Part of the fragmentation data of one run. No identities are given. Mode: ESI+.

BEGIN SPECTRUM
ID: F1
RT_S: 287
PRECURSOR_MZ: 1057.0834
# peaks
peak 947.040 28.3
peak 943.986 100.0
peak 830.239 33.5
peak 805.253 24.3
peak 804.637 27.0
peak 705.959 28.3
peak 692.009 26.3
peak 630.129 32.2
peak 555.336 24.3
peak 545.776 29.0
peak 420.991 22.4
peak 415.046 27.0
peak 224.063 30.3
peak 136.071 31.6
END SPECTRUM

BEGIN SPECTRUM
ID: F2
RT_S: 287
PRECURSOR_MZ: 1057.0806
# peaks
peak 944.971 17.6
peak 943.988 100.0
peak 939.894 20.0
peak 915.354 17.6
peak 852.867 18.1
peak 743.648 19.5
peak 741.771 12.4
peak 719.755 20.5
peak 662.660 18.6
peak 254.038 20.9
peak 251.093 12.9
peak 154.084 24.8
peak 137.081 25.2
peak 136.076 26.7
END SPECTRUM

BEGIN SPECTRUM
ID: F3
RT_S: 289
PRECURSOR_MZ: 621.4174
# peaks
peak 621.419 100.0
peak 598.567 11.8
peak 584.384 10.3
peak 549.349 9.7
peak 432.843 11.8
peak 418.874 10.6
peak 372.031 11.5
peak 357.115 9.1
peak 356.784 9.7
peak 343.850 13.3
peak 286.277 10.9
peak 284.985 9.7
peak 237.094 9.7
peak 115.029 9.4
END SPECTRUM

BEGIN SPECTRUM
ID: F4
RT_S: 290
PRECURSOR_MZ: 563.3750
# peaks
peak 563.380 100.0
peak 561.372 82.5
peak 547.279 65.1
peak 537.166 60.3
peak 478.787 68.3
peak 452.948 82.5
peak 433.229 55.6
peak 428.861 61.9
peak 423.093 71.4
peak 371.851 57.1
peak 362.093 63.5
peak 350.954 55.6
peak 331.220 82.5
peak 191.151 58.7
END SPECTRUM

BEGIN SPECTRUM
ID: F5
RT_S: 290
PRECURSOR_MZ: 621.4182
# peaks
peak 621.420 100.0
peak 550.772 5.3
peak 536.553 6.1
peak 517.798 4.9
peak 418.996 5.3
peak 385.710 5.9
peak 349.066 5.5
peak 290.994 4.8
peak 290.014 4.8
peak 235.192 5.6
peak 214.934 5.0
peak 197.119 5.3
peak 128.951 5.1
peak 98.973 4.7
END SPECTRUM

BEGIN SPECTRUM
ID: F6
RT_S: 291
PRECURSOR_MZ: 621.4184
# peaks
peak 621.415 100.0
peak 596.402 1.7
peak 553.850 1.9
peak 475.778 1.7
peak 439.123 1.7
peak 429.277 2.2
peak 396.377 1.6
peak 389.257 1.5
peak 332.838 1.6
peak 299.128 1.5
peak 298.371 2.0
peak 193.046 1.9
peak 158.964 1.8
peak 140.092 1.8
END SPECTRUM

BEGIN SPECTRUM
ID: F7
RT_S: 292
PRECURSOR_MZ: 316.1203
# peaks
peak 314.245 36.5
peak 300.092 46.0
peak 260.059 69.0
peak 236.108 32.5
peak 232.049 34.9
peak 217.031 37.3
peak 216.146 47.6
peak 205.073 32.5
peak 174.084 47.6
peak 142.080 33.3
peak 135.114 40.5
peak 119.086 100.0
peak 105.041 36.5
peak 89.006 48.4
END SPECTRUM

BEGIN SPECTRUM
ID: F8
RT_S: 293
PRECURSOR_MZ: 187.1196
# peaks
peak 171.108 100.0
peak 169.082 63.0
peak 156.971 40.2
peak 144.070 53.3
peak 143.076 34.8
peak 143.028 51.1
peak 142.077 39.1
peak 141.087 32.6
peak 128.960 37.0
peak 118.943 56.5
peak 110.969 68.5
peak 99.969 37.0
peak 99.930 35.9
END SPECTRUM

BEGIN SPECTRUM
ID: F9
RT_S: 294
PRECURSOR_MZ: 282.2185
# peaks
peak 210.125 91.1
peak 205.877 100.0
peak 203.931 92.9
peak 198.121 96.4
peak 185.123 80.4
peak 183.092 75.0
peak 180.075 82.1
peak 162.908 92.9
peak 145.102 73.2
peak 127.908 80.4
peak 120.053 92.9
peak 106.986 87.5
peak 104.044 75.0
peak 95.070 98.2
END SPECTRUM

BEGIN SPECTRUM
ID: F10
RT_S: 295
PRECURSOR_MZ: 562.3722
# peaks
peak 385.128 24.7
peak 365.860 27.4
peak 363.280 34.7
peak 363.267 30.6
peak 362.265 100.0
peak 352.847 26.0
peak 323.091 37.5
peak 309.082 28.3
peak 308.080 79.0
peak 306.201 30.6
peak 219.173 34.3
peak 133.041 34.7
peak 120.042 43.4
peak 107.068 26.0
END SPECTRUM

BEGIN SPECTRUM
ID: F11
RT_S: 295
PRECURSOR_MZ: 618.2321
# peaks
peak 607.546 58.4
peak 503.312 49.3
peak 442.181 54.5
peak 435.157 64.9
peak 427.769 50.6
peak 406.822 52.0
peak 403.437 54.5
peak 397.173 67.5
peak 385.894 55.9
peak 337.116 100.0
peak 304.102 52.0
peak 291.011 53.2
peak 283.197 66.2
peak 262.008 57.1
END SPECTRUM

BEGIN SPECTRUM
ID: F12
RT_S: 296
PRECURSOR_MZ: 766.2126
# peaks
peak 738.652 46.1
peak 710.079 36.3
peak 613.753 45.1
peak 497.937 52.9
peak 427.102 35.3
peak 384.214 51.0
peak 382.971 51.0
peak 374.873 37.3
peak 284.062 55.9
peak 252.065 100.0
peak 211.079 44.1
peak 158.964 35.3
peak 133.040 44.1
peak 107.054 35.3
END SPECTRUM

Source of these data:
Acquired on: maXis
Preparation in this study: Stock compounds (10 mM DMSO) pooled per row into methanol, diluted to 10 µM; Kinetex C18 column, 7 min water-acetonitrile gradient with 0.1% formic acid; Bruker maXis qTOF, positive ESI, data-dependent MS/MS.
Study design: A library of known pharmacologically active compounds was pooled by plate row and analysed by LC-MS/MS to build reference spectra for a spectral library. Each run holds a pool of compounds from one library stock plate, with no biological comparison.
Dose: 10 µM
Extract: methanol
Run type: standard
Title: NIH Pharmacologically Active Library
